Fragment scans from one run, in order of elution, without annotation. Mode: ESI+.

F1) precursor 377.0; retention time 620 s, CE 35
    (308.9,100)
    (308.1,49)

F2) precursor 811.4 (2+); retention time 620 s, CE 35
    (736.6,100)
    (680.3,33)
    (737.4,27)
    (788.6,17)
    (679.7,16)
    (1165.5,15)
    (722.7,12)
    (681.1,11)
    (1164.5,11)
    (666.5,10)

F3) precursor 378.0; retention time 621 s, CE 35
    (309.9,100)

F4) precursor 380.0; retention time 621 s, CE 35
    (311.9,100)
    (311.1,26)
    (310.0,5)

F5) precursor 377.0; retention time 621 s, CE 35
    (309.0,100)
    (308.1,46)

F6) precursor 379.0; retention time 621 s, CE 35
    (310.9,100)
    (309.9,33)

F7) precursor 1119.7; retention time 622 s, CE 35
    (544.6,100)
    (1091.6,77)
    (1061.6,22)

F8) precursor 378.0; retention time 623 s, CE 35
    (309.9,100)

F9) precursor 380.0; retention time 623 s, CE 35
    (311.9,100)

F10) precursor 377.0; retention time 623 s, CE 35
    (309.0,100)
    (308.0,35)

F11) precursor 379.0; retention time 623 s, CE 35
    (311.0,100)
    (310.0,41)

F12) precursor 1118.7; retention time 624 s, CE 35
    (1072.6,100)
    (541.3,39)

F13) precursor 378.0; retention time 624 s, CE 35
    (309.9,100)

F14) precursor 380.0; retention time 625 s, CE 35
    (311.9,100)

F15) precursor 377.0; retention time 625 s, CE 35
    (309.0,100)
    (308.1,47)

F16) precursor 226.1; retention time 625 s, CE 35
    (208.9,100)
    (163.2,7)

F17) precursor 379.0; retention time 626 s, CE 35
    (311.0,100)
    (310.0,39)

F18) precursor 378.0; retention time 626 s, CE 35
    (309.9,100)

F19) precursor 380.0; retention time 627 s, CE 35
    (311.9,100)

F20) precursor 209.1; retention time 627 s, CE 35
    (191.2,100)
    (163.1,44)
    (153.2,33)
    (181.2,29)
    (124.1,28)
    (138.3,18)
    (150.3,17)
    (165.1,15)
    (180.1,15)
    (139.2,14)

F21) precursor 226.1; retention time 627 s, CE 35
    (208.9,100)
    (208.1,16)
    (163.1,10)

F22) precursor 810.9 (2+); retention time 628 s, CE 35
    (736.3,100)
    (737.0,80)
    (679.8,58)
    (680.4,44)
    (788.1,27)
    (1164.5,26)
    (666.0,24)
    (722.3,19)
    (1165.5,16)
    (1221.5,14)

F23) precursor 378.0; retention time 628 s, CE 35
    (309.9,100)

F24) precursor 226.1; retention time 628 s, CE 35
    (208.8,100)
    (208.1,11)
    (163.0,11)
    (180.2,3)

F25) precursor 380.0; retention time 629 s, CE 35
    (312.0,100)
    (311.4,18)

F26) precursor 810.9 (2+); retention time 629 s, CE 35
    (736.3,100)
    (680.0,89)
    (737.0,79)
    (1164.5,28)
    (788.1,26)
    (666.0,22)
    (1165.5,14)
    (793.1,14)
    (722.3,12)
    (722.9,12)

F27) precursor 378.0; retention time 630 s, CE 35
    (309.9,100)

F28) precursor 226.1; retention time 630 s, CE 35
    (208.8,100)
    (163.0,10)
    (207.6,4)

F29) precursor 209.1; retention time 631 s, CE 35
    (191.1,100)
    (163.1,82)
    (181.2,54)
    (150.1,45)
    (153.3,41)
    (135.3,23)
    (124.0,21)
    (166.4,21)
    (180.1,20)
    (167.1,19)

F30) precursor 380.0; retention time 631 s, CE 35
    (312.0,100)
    (311.2,17)
    (310.0,3)

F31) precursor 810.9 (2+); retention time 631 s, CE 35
    (736.6,100)
    (680.0,46)
    (788.0,17)
    (1164.5,15)
    (666.1,13)
    (722.6,10)
    (1165.5,8)
    (1065.5,7)
    (1221.5,7)
    (793.3,6)

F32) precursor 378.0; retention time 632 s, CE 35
    (309.9,100)

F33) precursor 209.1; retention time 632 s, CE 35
    (191.2,100)
    (181.3,61)
    (124.1,38)
    (153.1,36)
    (163.3,34)
    (162.7,28)
    (150.1,19)
    (180.1,14)
    (135.3,12)
    (151.3,11)

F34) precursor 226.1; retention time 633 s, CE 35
    (208.9,100)
    (208.3,30)
    (162.9,12)

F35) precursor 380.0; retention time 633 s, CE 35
    (311.9,100)

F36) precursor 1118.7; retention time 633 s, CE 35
    (668.2,100)

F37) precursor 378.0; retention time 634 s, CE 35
    (309.9,100)

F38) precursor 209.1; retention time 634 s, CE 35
    (191.2,100)
    (124.1,78)
    (181.1,59)
    (153.2,41)
    (163.2,30)
    (180.2,27)
    (167.1,26)
    (149.2,23)
    (150.3,19)
    (166.2,18)

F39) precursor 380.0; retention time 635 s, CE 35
    (311.9,100)

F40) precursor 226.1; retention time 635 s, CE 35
    (209.0,100)
    (208.3,46)
    (163.0,13)
    (180.1,4)

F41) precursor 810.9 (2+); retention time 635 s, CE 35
    (736.5,100)
    (680.0,56)
    (788.1,16)
    (722.6,16)
    (1164.5,15)
    (665.8,11)
    (793.2,11)
    (1165.5,10)
    (737.4,9)
    (1065.4,6)

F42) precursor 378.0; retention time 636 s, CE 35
    (309.9,100)

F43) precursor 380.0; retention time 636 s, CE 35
    (312.0,100)
    (311.4,14)

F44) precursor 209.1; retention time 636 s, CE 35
    (191.2,100)
    (124.1,83)
    (181.2,65)
    (150.2,44)
    (163.1,30)
    (153.2,27)
    (192.2,17)
    (149.4,16)
    (167.1,15)
    (199.8,13)

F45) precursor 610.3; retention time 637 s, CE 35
    (397.2,100)
    (448.2,99)
    (398.2,24)
    (577.1,21)
    (449.2,21)
    (195.1,14)
    (436.1,12)
    (365.1,12)
    (578.2,10)
    (368.2,10)

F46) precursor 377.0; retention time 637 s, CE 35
    (309.0,100)
    (308.0,33)

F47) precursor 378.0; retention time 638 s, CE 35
    (310.0,100)

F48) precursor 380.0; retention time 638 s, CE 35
    (311.9,100)
    (311.1,10)

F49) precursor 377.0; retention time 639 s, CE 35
    (309.0,100)
    (308.0,36)

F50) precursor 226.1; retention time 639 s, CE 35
    (208.9,100)
    (208.1,25)
    (163.1,10)

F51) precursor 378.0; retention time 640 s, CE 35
    (309.9,100)

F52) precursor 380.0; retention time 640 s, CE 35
    (312.0,100)

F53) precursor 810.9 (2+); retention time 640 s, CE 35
    (736.5,100)
    (680.0,54)
    (1164.5,16)
    (722.6,15)
    (787.8,12)
    (665.7,11)
    (1165.6,10)
    (1065.4,10)
    (788.5,9)
    (737.4,8)

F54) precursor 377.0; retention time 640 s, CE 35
    (309.1,100)
    (308.0,31)

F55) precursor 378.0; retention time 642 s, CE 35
    (309.9,100)

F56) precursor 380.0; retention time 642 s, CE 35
    (311.9,100)

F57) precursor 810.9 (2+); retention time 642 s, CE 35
    (736.5,100)
    (680.0,46)
    (788.0,17)
    (1164.5,16)
    (666.0,14)
    (722.5,10)
    (737.4,8)
    (1065.4,8)
    (1165.5,8)
    (1221.6,8)

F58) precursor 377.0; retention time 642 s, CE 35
    (309.0,100)
    (308.1,43)

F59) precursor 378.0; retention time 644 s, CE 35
    (309.9,100)

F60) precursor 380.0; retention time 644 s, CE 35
    (311.9,100)

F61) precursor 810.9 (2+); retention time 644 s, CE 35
    (736.6,100)
    (679.7,30)
    (680.4,20)
    (1164.5,14)
    (788.0,14)
    (722.6,12)
    (665.7,7)
    (1165.5,7)
    (1221.6,7)
    (793.1,6)

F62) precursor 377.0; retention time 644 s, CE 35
    (309.0,100)
    (308.0,32)

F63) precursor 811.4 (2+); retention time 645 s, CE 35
    (736.7,100)
    (680.1,49)
    (737.4,26)
    (788.3,18)
    (722.7,13)
    (1165.5,13)
    (666.5,12)
    (681.0,12)
    (1164.5,9)
    (1066.4,7)

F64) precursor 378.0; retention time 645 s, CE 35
    (309.9,100)

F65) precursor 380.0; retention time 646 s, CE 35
    (311.9,100)

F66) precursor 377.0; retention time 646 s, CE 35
    (309.1,100)
    (308.0,32)

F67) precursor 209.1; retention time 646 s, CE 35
    (191.2,100)
    (124.1,60)
    (181.1,33)
    (163.0,24)
    (149.5,20)
    (150.3,19)
    (153.3,14)
    (192.2,13)
    (147.2,11)
    (135.2,10)

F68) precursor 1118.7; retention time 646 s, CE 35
    (1097.6,100)
    (1074.5,54)

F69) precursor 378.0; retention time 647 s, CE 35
    (309.9,100)

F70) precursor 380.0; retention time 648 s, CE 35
    (311.9,100)

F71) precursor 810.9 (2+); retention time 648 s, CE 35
    (736.5,100)
    (680.0,54)
    (788.0,20)
    (1164.5,17)
    (722.6,17)
    (666.0,14)
    (1165.5,10)
    (1065.5,9)
    (737.5,7)
    (1221.6,7)

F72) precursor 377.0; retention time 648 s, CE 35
    (308.9,100)
    (307.9,31)

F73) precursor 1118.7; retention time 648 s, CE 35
    (885.3,100)
    (1091.9,72)

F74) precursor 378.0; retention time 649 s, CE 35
    (309.9,100)

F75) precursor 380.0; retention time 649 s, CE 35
    (311.9,100)

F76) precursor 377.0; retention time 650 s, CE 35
    (309.0,100)
    (308.0,34)

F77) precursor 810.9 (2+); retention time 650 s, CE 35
    (736.3,100)
    (737.0,74)
    (679.7,42)
    (680.4,39)
    (788.0,28)
    (1164.5,27)
    (666.0,22)
    (722.5,20)
    (793.2,16)
    (1165.5,15)

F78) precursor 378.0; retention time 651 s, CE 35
    (309.9,100)

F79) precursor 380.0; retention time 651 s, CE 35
    (312.0,100)
    (311.2,21)
    (310.1,5)

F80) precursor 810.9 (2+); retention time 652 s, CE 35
    (680.0,100)
    (736.3,96)
    (737.0,92)
    (1164.5,32)
    (666.0,26)
    (787.8,20)
    (1165.6,18)
    (722.3,15)
    (723.1,15)
    (1065.5,15)

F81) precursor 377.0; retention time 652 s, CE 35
    (309.0,100)
    (308.0,36)

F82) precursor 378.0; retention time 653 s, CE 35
    (310.0,100)

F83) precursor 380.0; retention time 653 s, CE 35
    (311.9,100)

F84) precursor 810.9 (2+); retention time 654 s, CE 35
    (736.5,100)
    (680.0,54)
    (788.0,18)
    (722.6,18)
    (1164.5,17)
    (666.0,15)
    (1165.6,10)
    (793.2,9)
    (727.8,8)
    (737.4,8)

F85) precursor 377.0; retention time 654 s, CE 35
    (309.0,100)
    (308.1,41)

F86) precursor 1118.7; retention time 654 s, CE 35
    (1077.4,100)
    (1087.3,72)

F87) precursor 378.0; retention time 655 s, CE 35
    (309.9,100)

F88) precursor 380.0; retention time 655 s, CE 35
    (311.9,100)

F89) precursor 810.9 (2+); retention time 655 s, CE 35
    (736.5,100)
    (680.0,52)
    (788.0,18)
    (1164.4,15)
    (666.0,14)
    (722.6,12)
    (1165.5,8)
    (1065.4,7)
    (1221.6,7)
    (728.1,6)

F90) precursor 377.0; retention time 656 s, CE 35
    (309.0,100)
    (308.1,41)

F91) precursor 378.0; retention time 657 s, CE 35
    (309.9,100)

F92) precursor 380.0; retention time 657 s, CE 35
    (311.8,100)
    (310.1,3)

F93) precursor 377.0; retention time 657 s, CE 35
    (309.0,100)
    (308.0,34)

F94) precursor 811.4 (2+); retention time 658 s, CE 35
    (736.6,100)
    (680.1,47)
    (788.0,20)
    (737.4,15)
    (1164.5,14)
    (666.1,13)
    (1165.5,10)
    (722.4,10)
    (793.2,7)
    (1065.4,7)

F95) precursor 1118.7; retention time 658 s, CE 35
    (694.8,100)
    (854.3,48)
    (1086.0,17)

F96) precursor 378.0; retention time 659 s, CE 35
    (309.9,100)

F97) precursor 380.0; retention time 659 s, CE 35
    (312.0,100)
    (311.3,15)

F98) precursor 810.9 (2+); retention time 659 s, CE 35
    (736.5,100)
    (680.0,51)
    (788.0,18)
    (1164.5,15)
    (722.4,13)
    (666.0,13)
    (737.4,12)
    (1165.5,10)
    (1065.4,9)
    (1221.5,9)

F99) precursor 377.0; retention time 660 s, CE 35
    (309.0,100)
    (308.1,45)

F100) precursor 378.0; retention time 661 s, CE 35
    (309.9,100)

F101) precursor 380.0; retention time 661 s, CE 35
    (311.9,100)

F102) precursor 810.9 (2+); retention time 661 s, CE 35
    (736.5,100)
    (679.8,41)
    (680.5,23)
    (1164.5,21)
    (666.0,12)
    (788.5,11)
    (737.4,9)
    (722.4,9)
    (787.8,8)
    (1065.4,8)

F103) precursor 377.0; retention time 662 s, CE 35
    (309.0,100)
    (308.1,43)

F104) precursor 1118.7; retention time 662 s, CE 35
    (537.2,100)

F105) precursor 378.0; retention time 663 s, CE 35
    (310.0,100)
    (309.3,9)

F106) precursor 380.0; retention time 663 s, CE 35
    (311.9,100)

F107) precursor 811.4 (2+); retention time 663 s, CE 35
    (736.7,100)
    (680.5,51)
    (737.5,27)
    (788.5,19)
    (1165.5,16)
    (679.8,14)
    (666.1,12)
    (1164.5,11)
    (722.7,11)
    (793.9,8)

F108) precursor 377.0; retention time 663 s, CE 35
    (309.0,100)
    (308.0,38)

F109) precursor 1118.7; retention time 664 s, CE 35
    (1017.2,100)
    (699.3,77)

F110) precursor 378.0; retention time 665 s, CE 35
    (309.9,100)

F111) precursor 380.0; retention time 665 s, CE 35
    (311.9,100)
    (311.2,13)

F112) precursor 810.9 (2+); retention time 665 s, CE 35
    (736.6,100)
    (680.0,55)
    (788.1,20)
    (1164.5,18)
    (722.5,14)
    (1165.5,10)
    (665.7,8)
    (1065.4,7)
    (793.1,7)
    (737.4,6)

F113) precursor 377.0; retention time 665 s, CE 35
    (309.0,100)
    (308.0,30)

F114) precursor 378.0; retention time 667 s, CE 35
    (309.9,100)

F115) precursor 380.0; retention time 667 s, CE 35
    (311.9,100)

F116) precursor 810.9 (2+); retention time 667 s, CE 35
    (736.3,100)
    (736.9,88)
    (679.8,57)
    (680.4,44)
    (788.0,33)
    (1164.5,28)
    (722.3,18)
    (1165.6,15)
    (665.8,14)
    (1065.4,12)

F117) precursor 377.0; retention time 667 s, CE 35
    (309.0,100)
    (308.1,42)

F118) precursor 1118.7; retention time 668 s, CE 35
    (1074.3,100)
    (909.1,73)
    (1042.8,73)
    (827.3,23)

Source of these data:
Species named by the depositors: Arabidopsis thaliana
MS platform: LTQ-FT (Thermo Fisher Scientific)
Sample: organism: Arabidopsis thaliana; genotype: wild-type; tissue: leaf; isolate: KDRI2022_SE20_AT0001
Dataset: Arabidopsis thaliana leaf metabolite analysis for a software test
